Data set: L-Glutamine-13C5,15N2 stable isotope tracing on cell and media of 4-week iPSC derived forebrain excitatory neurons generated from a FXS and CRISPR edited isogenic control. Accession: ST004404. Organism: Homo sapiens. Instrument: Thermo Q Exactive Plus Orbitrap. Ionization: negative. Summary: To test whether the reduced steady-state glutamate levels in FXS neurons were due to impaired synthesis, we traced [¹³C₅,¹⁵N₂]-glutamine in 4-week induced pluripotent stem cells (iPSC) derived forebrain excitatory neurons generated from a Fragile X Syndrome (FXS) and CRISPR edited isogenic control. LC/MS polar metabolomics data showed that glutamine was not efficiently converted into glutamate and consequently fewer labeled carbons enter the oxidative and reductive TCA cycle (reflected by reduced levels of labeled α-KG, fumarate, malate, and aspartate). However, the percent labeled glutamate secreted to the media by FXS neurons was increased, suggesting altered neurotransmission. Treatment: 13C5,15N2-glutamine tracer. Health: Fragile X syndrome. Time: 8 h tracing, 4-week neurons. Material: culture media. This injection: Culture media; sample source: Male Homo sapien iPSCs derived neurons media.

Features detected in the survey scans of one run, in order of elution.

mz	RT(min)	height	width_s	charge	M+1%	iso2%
199.062	6.29	3.8e5	9	-	-	-
182.047	6.29	3.1e5	10	-	-	-
118.004	6.29	3.0e5	7	-	-	-
203.057	6.29	3.0e5	10	-	-	-
115.029	6.29	2.8e5	10	-	-	-
170.046	6.29	2.5e5	10	-	-	-
215.093	6.29	2.4e5	9	-	-	-
96.976	6.29	2.2e5	152	-	-	-
144.019	6.29	2.2e5	9	-	-	-
212.058	6.29	2.1e5	10	-	-	-
190.062	6.29	2.1e5	9	-	-	-
201.089	6.29	2.1e5	9	-	-	-
146.046	6.29	2.0e5	7	-	-	-
149.054	6.29	2.0e5	9	-	-	-
207.088	6.29	1.9e5	9	-	-	-
197.083	6.29	1.8e5	9	-	-	-
119.043	6.29	1.8e5	13	-	-	-
174.041	6.29	1.7e5	6	-	-	-
135.038	6.29	1.7e5	9	-	-	-
197.058	6.29	1.6e5	9	-	-	-
119.035	6.29	1.6e5	7	-	-	-
225.089	6.31	6.2e5	6	1	11	-
94.003	6.31	3.7e5	10	-	-	-
243.100	6.31	3.5e5	6	-	-	-
230.105	6.31	3.5e5	6	-	-	-
239.105	6.31	3.1e5	6	-	-	-
229.084	6.31	3.0e5	6	-	-	-
242.105	6.31	2.9e5	6	-	-	-
240.089	6.31	2.6e5	6	-	-	-
224.094	6.31	2.5e5	6	-	-	-
223.074	6.31	2.3e5	6	-	-	-
115.014	6.31	2.3e5	10	-	-	-
251.105	6.31	2.3e5	6	-	-	-
227.105	6.31	2.2e5	6	-	-	-
269.116	6.31	2.1e5	6	-	-	-
267.100	6.31	2.1e5	6	-	-	-
257.116	6.31	2.1e5	6	-	-	-
97.003	6.31	2.1e5	10	-	-	-
244.084	6.31	2.0e5	6	-	-	-
220.084	6.31	1.9e5	6	-	-	-
252.101	6.31	1.9e5	6	-	-	-
266.116	6.31	1.7e5	6	-	-	-
246.100	6.31	1.6e5	7	-	-	-
181.051	6.31	1.6e5	7	-	-	-
121.087	6.38	3.8e5	19	-	-	-
173.957	6.38	2.3e5	71	-	-	-
255.100	6.41	2.4e5	3	-	-	-
224.094	6.41	2.1e5	3	-	-	-
226.073	6.41	1.9e5	3	-	-	-
232.084	6.41	1.6e5	3	-	-	-
102.055	6.43	1.8e5	188	-	-	-
172.062	6.48	1.3e6	13	-	-	-
86.023	6.48	1.2e6	23	-	-	-
111.055	6.48	1.1e6	13	-	-	-
116.024	6.48	1.1e6	13	-	-	-
161.046	6.48	1.1e6	13	-	-	-
138.066	6.48	1.1e6	13	-	-	-
146.035	6.48	1.1e6	12	-	-	-
125.035	6.48	1.1e6	13	-	-	-
137.035	6.48	9.8e5	13	-	-	-
173.083	6.48	9.5e5	13	-	-	-
119.024	6.48	9.4e5	13	-	-	-
111.019	6.48	9.2e5	13	-	-	-
97.039	6.48	9.1e5	13	-	-	-
133.040	6.48	9.1e5	12	-	-	-
76.987	6.48	8.3e5	6	-	-	-
117.020	6.48	8.2e5	7	-	-	-
214.073	6.48	8.1e5	12	-	-	-
114.019	6.48	8.0e5	9	-	-	-
123.019	6.48	7.8e5	13	-	-	-
152.046	6.48	7.8e5	13	-	-	-
135.055	6.48	7.4e5	13	-	-	-
138.030	6.48	7.3e5	9	-	-	-
120.019	6.48	6.8e5	13	-	-	-
134.071	6.48	6.7e5	13	-	-	-
139.050	6.48	6.7e5	13	-	-	-
188.057	6.48	6.6e5	12	-	-	-
135.030	6.48	6.4e5	7	-	-	-
96.055	6.48	6.3e5	13	-	-	-
161.082	6.48	6.3e5	13	-	-	-
228.089	6.48	5.8e5	4	1	14	-
135.067	6.48	5.8e5	13	-	-	-
225.089	6.48	5.7e5	10	1	13	-
147.030	6.48	5.6e5	12	-	-	-
94.029	6.48	5.5e5	13	-	-	-
96.008	6.48	5.5e5	9	-	-	-
174.067	6.48	5.5e5	12	-	-	-
113.035	6.48	5.3e5	13	-	-	-
205.073	6.48	5.2e5	9	-	-	-
143.035	6.48	5.2e5	6	-	-	-
110.024	6.48	5.0e5	23	-	-	-
191.093	6.48	4.9e5	12	-	-	-
176.082	6.48	4.5e5	12	-	-	-
158.035	6.48	4.5e5	13	-	-	-
200.057	6.48	4.5e5	13	-	-	-
204.089	6.48	4.4e5	13	-	-	-
164.082	6.48	4.4e5	13	-	-	-
159.030	6.48	4.4e5	13	-	-	-
243.100	6.48	4.4e5	4	1	12	-
193.072	6.48	4.3e5	9	-	-	-
127.050	6.48	4.2e5	23	-	-	-
135.019	6.48	4.1e5	9	-	-	-
117.045	6.48	3.9e5	12	-	-	-
79.029	6.48	3.9e5	9	-	-	-
226.073	6.48	3.8e5	3	-	-	-
188.094	6.48	3.7e5	13	-	-	-
172.051	6.48	3.7e5	12	-	-	-
177.041	6.48	3.6e5	13	-	-	-
203.057	6.48	3.5e5	10	-	-	-
230.105	6.48	3.5e5	10	-	-	-
151.062	6.48	3.4e5	13	-	-	-
185.046	6.48	3.3e5	12	-	-	-
229.084	6.48	3.3e5	9	-	-	-
255.100	6.48	3.2e5	9	-	-	-
97.003	6.48	3.2e5	7	-	-	-
232.084	6.48	3.1e5	4	-	-	-
154.061	6.48	3.1e5	22	-	-	-
240.089	6.48	3.1e5	7	-	-	-
241.084	6.48	3.0e5	10	-	-	-
149.035	6.48	3.0e5	13	-	-	-
242.105	6.48	3.0e5	10	-	-	-
223.074	6.48	2.9e5	3	-	-	-
93.045	6.48	2.9e5	13	-	-	-
180.077	6.48	2.8e5	13	-	-	-
84.019	6.48	2.8e5	9	-	-	-
73.016	6.48	2.8e5	9	-	-	-
158.054	6.48	2.7e5	9	-	-	-
189.041	6.48	2.7e5	12	-	-	-
172.070	6.48	2.7e5	12	-	-	-
170.046	6.48	2.7e5	10	-	-	-
218.068	6.48	2.6e5	12	-	-	-
224.094	6.48	2.6e5	4	-	-	-
187.073	6.48	2.2e5	12	-	-	-
257.116	6.48	2.2e5	9	-	-	-
181.051	6.48	2.1e5	10	-	-	-
187.098	6.48	2.1e5	22	-	-	-
244.084	6.48	2.1e5	10	-	-	-
174.041	6.48	2.1e5	7	-	-	-
137.071	6.48	2.0e5	14	-	-	-
220.084	6.48	2.0e5	4	-	-	-
221.104	6.48	2.0e5	73	-	-	-
125.071	6.48	2.0e5	13	-	-	-
149.082	6.48	2.0e5	13	-	-	-
252.101	6.48	1.9e5	10	-	-	-
155.045	6.48	1.9e5	16	-	-	-
197.058	6.48	1.9e5	4	-	-	-
246.100	6.48	1.9e5	13	-	-	-
164.057	6.48	1.8e5	10	-	-	-
215.068	6.48	1.8e5	10	-	-	-
269.116	6.48	1.8e5	10	-	-	-
188.082	6.48	1.7e5	10	-	-	-
139.014	6.48	1.7e5	10	-	-	-
187.081	6.48	1.7e5	10	-	-	-
206.068	6.48	1.6e5	7	-	-	-
96.044	6.48	1.6e5	14	-	-	-
217.084	6.48	1.6e5	10	-	-	-
234.100	6.48	1.6e5	3	-	-	-
201.041	6.48	1.6e5	9	-	-	-
98.024	6.50	1.3e6	30	-	-	-
108.056	6.50	1.0e6	13	-	-	-
100.039	6.50	6.5e5	9	-	-	-
115.014	6.50	5.4e5	7	-	-	-
104.024	6.50	4.8e5	7	-	-	-
94.003	6.53	1.2e6	7	-	-	-
76.003	6.53	8.2e5	7	-	-	-
80.964	6.53	6.5e5	55	-	-	-
98.035	6.53	4.7e5	9	-	-	-
84.008	6.53	4.3e5	112	-	-	-
107.037	6.53	3.7e5	6	-	-	-
94.040	6.53	3.3e5	9	-	-	-
141.066	6.53	2.8e5	13	-	-	-
119.035	6.53	2.7e5	13	-	-	-
99.055	6.53	1.9e5	9	-	-	-
152.082	6.53	1.8e5	13	-	-	-
317.100	6.53	1.8e5	9	-	-	-
132.029	6.53	1.6e5	7	-	-	-
76.969	6.55	7.9e5	98	-	-	-
121.028	6.55	4.9e5	6	-	-	-
119.072	6.55	2.3e5	19	-	-	-
154.947	6.60	7.0e5	72	-	-	-
117.020	6.60	5.4e5	7	-	-	-
76.987	6.62	1.0e6	6	-	-	-
186.086	6.65	7.3e5	17	-	-	-
105.018	6.65	1.8e5	29	-	-	-
405.105	6.65	1.6e5	14	-	-	-
383.123	6.67	6.5e5	13	1	22	-
265.045	6.67	1.6e5	16	-	-	-
173.046	6.69	1.4e6	9	-	-	-
146.071	6.69	1.4e6	9	-	-	-
119.024	6.69	1.3e6	9	-	-	-
133.040	6.69	1.3e6	9	-	-	-
146.035	6.69	1.3e6	9	-	-	-
116.024	6.69	1.2e6	9	-	-	-
216.089	6.69	1.2e6	9	-	-	-
213.089	6.69	1.1e6	7	-	-	-
158.046	6.69	1.1e6	7	-	-	-
210.078	6.69	1.1e6	9	-	-	-
214.073	6.69	1.0e6	7	-	-	-
184.062	6.69	1.0e6	7	-	-	-
190.073	6.69	9.8e5	9	-	-	-
201.078	6.69	9.0e5	9	-	-	-
183.067	6.69	8.9e5	7	-	-	-
200.094	6.69	8.4e5	9	-	-	-
196.062	6.69	8.4e5	9	-	-	-
225.089	6.69	8.4e5	3	1	11	18
185.083	6.69	8.3e5	9	-	-	-
174.067	6.69	8.2e5	9	-	-	-
89.013	6.69	8.0e5	7	-	-	-
228.089	6.69	7.6e5	3	1	13	-
147.030	6.69	7.5e5	9	-	-	-
156.056	6.69	7.4e5	7	-	-	-
191.057	6.69	7.4e5	9	-	-	-
203.093	6.69	7.3e5	9	-	-	-
212.094	6.69	7.3e5	7	-	-	-
155.035	6.69	7.2e5	7	-	-	-
200.057	6.69	7.1e5	7	-	-	-
202.048	6.69	7.1e5	20	-	-	-
119.060	6.69	6.9e5	9	-	-	-
174.078	6.69	6.9e5	7	-	-	-
178.061	6.69	6.9e5	9	-	-	-
162.078	6.69	6.3e5	7	-	-	-
169.051	6.69	6.3e5	6	-	-	-
158.035	6.69	6.2e5	7	-	-	-
211.073	6.69	6.1e5	7	-	-	-
158.072	6.69	6.1e5	7	-	-	-
199.062	6.69	6.0e5	7	-	-	-
115.075	6.69	6.0e5	101	-	-	-
165.077	6.69	5.9e5	9	-	-	-
176.046	6.69	5.9e5	9	-	-	-
143.035	6.69	5.6e5	4	-	-	-
239.105	6.69	5.4e5	3	-	-	-
230.105	6.69	5.3e5	3	-	-	-
185.046	6.69	5.3e5	7	-	-	-
243.100	6.69	5.2e5	3	-	-	-
255.100	6.69	5.1e5	3	-	-	-
203.057	6.69	5.0e5	7	-	-	-
115.029	6.69	5.0e5	6	-	-	-
182.047	6.69	4.9e5	7	-	-	-
199.073	6.69	4.6e5	7	-	-	-
241.084	6.69	4.6e5	3	-	-	-
172.051	6.69	4.5e5	9	-	-	-
226.073	6.69	4.5e5	3	-	-	-
117.045	6.69	4.4e5	9	-	-	-
242.105	6.69	4.3e5	3	-	-	-
229.084	6.69	4.1e5	3	-	-	-
170.046	6.69	4.1e5	6	-	-	-
147.055	6.69	4.1e5	9	-	-	-
201.089	6.69	4.0e5	6	-	-	-
223.074	6.69	4.0e5	3	-	-	-
252.101	6.69	3.9e5	3	-	-	-
240.089	6.69	3.9e5	3	-	-	-
227.105	6.69	3.9e5	3	-	-	-
180.077	6.69	3.8e5	7	-	-	-
257.116	6.69	3.8e5	3	-	-	-
213.078	6.69	3.8e5	7	-	-	-
190.062	6.69	3.7e5	7	-	-	-
232.084	6.69	3.6e5	3	-	-	-
212.057	6.69	3.6e5	7	-	-	-
253.085	6.69	3.6e5	3	-	-	-
219.088	6.69	3.5e5	7	-	-	-
197.083	6.69	3.4e5	6	-	-	-
224.094	6.69	3.4e5	3	-	-	-
215.093	6.69	3.3e5	7	-	-	-
218.068	6.69	3.3e5	6	-	-	-
144.019	6.69	3.3e5	6	-	-	-
108.032	6.69	3.2e5	6	-	-	-
146.046	6.69	3.1e5	7	-	-	-
267.100	6.69	3.0e5	3	-	-	-
231.100	6.69	3.0e5	3	-	-	-
269.116	6.69	3.0e5	3	-	-	-
126.030	6.69	2.9e5	9	-	-	-
244.084	6.69	2.9e5	3	-	-	-
230.068	6.69	2.8e5	3	-	-	-
251.105	6.69	2.8e5	3	-	-	-
170.072	6.69	2.7e5	4	-	-	-
246.100	6.69	2.7e5	3	-	-	-
197.058	6.69	2.6e5	4	-	-	-
192.077	6.69	2.6e5	9	-	-	-
106.036	6.69	2.6e5	4	-	-	-
181.051	6.69	2.5e5	4	-	-	-
220.084	6.69	2.5e5	3	-	-	-
258.100	6.69	2.4e5	3	-	-	-
214.109	6.69	2.4e5	4	-	-	-
227.069	6.69	2.4e5	3	-	-	-
266.116	6.69	2.4e5	3	-	-	-
167.057	6.69	2.3e5	10	-	-	-
222.078	6.69	2.3e5	3	-	-	-
254.105	6.69	2.2e5	3	-	-	-
160.070	6.69	2.2e5	6	-	-	-
271.095	6.69	2.2e5	3	-	-	-
282.111	6.69	2.1e5	3	-	-	-
285.111	6.69	2.1e5	4	-	-	-
264.101	6.69	2.1e5	3	-	-	-
217.084	6.69	2.1e5	6	-	-	-
249.089	6.69	2.0e5	3	-	-	-
234.100	6.69	2.0e5	4	-	-	-
281.116	6.69	2.0e5	4	-	-	-
123.067	6.69	1.9e5	22	-	-	-
151.070	6.69	1.9e5	7	-	-	-
199.098	6.69	1.9e5	7	-	-	-
294.112	6.69	1.9e5	4	-	-	-
259.095	6.69	1.9e5	3	-	-	-
253.121	6.69	1.9e5	3	-	-	-
239.069	6.69	1.9e5	4	-	-	-
238.085	6.69	1.9e5	4	-	-	-
231.089	6.69	1.9e5	4	-	-	-
256.084	6.69	1.8e5	4	-	-	-
167.045	6.69	1.8e5	6	-	-	-
226.110	6.69	1.8e5	3	-	-	-
270.111	6.69	1.8e5	3	-	-	-
238.074	6.69	1.8e5	4	-	-	-
273.111	6.69	1.8e5	3	-	-	-
245.079	6.69	1.7e5	4	-	-	-
221.068	6.69	1.7e5	4	-	-	-
268.096	6.69	1.7e5	3	-	-	-
226.085	6.69	1.7e5	4	-	-	-
257.080	6.69	1.7e5	4	-	-	-
236.094	6.69	1.7e5	4	-	-	-
192.088	6.69	1.6e5	6	-	-	-
235.074	6.69	1.6e5	4	-	-	-
242.069	6.69	1.6e5	3	-	-	-
296.127	6.69	1.6e5	4	-	-	-
354.033	6.72	4.8e5	14	1	18	-
242.041	6.72	2.8e5	20	-	-	-
135.029	6.74	9.4e5	7	-	-	-
170.996	6.74	4.4e5	25	-	-	-
117.019	6.77	7.3e5	6	-	-	-
114.019	6.77	7.1e5	13	-	-	-
143.035	6.77	3.1e5	6	-	-	-
223.074	6.77	2.7e5	3	-	-	-
100.003	6.77	2.6e5	23	-	-	-
95.979	6.81	3.0e5	178	-	-	-
117.020	6.89	4.2e5	7	-	-	-
135.067	6.89	2.7e5	14	-	-	-
211.073	6.89	2.6e5	14	-	-	-
79.029	6.89	1.7e5	16	-	-	-
149.054	6.89	1.6e5	14	-	-	-
94.003	6.91	5.0e5	13	-	-	-
118.004	6.91	2.6e5	13	-	-	-
71.013	6.93	2.2e5	26	-	-	-
108.019	6.98	8.5e5	14	-	-	-
202.073	6.98	5.2e5	14	-	-	-
76.987	6.98	4.7e5	4	-	-	-
184.062	6.98	4.5e5	14	-	-	-
164.046	6.98	4.0e5	14	-	-	-
213.089	6.98	4.0e5	14	-	-	-
158.046	6.98	3.9e5	14	-	-	-
117.020	6.98	3.9e5	6	-	-	-
150.030	6.98	3.8e5	14	-	-	-
113.023	6.98	3.8e5	23	-	-	-
183.067	6.98	3.7e5	14	-	-	-
214.073	6.98	3.6e5	14	-	-	-
166.061	6.98	3.5e5	14	-	-	-
188.057	6.98	3.1e5	14	-	-	-
89.013	6.98	3.1e5	14	-	-	-
147.030	6.98	3.0e5	10	-	-	-
76.003	6.98	3.0e5	6	-	-	-
367.106	6.98	2.9e5	16	-	-	-
156.056	6.98	2.8e5	14	-	-	-
200.057	6.98	2.8e5	14	-	-	-
212.094	6.98	2.7e5	14	-	-	-
151.050	6.98	2.7e5	14	-	-	-
140.046	6.98	2.7e5	16	-	-	-
146.054	6.98	2.6e5	14	-	-	-
160.062	6.98	2.6e5	14	-	-	-
205.073	6.98	2.6e5	14	-	-	-
169.051	6.98	2.5e5	14	-	-	-
155.036	6.98	2.5e5	14	-	-	-
104.024	6.98	2.5e5	14	-	-	-
174.078	6.98	2.5e5	16	-	-	-
142.040	6.98	2.4e5	14	-	-	-
191.093	6.98	2.2e5	14	-	-	-
162.078	6.98	2.1e5	14	-	-	-
158.035	6.98	2.1e5	14	-	-	-
199.073	6.98	2.1e5	14	-	-	-
199.062	6.98	2.1e5	14	-	-	-
158.072	6.98	2.0e5	14	-	-	-
176.082	6.98	2.0e5	14	-	-	-
182.047	6.98	2.0e5	14	-	-	-
176.057	6.98	1.9e5	14	-	-	-
137.046	6.98	1.8e5	14	-	-	-
203.057	6.98	1.8e5	14	-	-	-
162.030	6.98	1.7e5	14	-	-	-
185.046	6.98	1.6e5	14	-	-	-
219.088	6.98	1.6e5	14	-	-	-
89.023	7.01	1.3e6	69	-	-	-
225.089	7.01	3.3e5	10	-	-	-
228.089	7.01	3.1e5	10	-	-	-
170.046	7.01	1.7e5	14	-	-	-
242.105	7.01	1.6e5	13	-	-	-
130.086	7.03	1.2e6	32	1	7	-
78.918	7.03	7.0e5	6	-	-	-
93.033	7.08	4.8e5	68	-	-	-
167.836	7.08	1.7e5	10	-	-	-
260.981	7.10	6.4e5	9	1	8	-
258.983	7.10	6.0e5	9	-	-	-
197.807	7.10	5.4e5	12	-	-	-
195.810	7.10	3.9e5	13	-	-	-
136.876	7.10	3.0e5	6	-	-	-
199.805	7.10	2.7e5	13	-	-	-
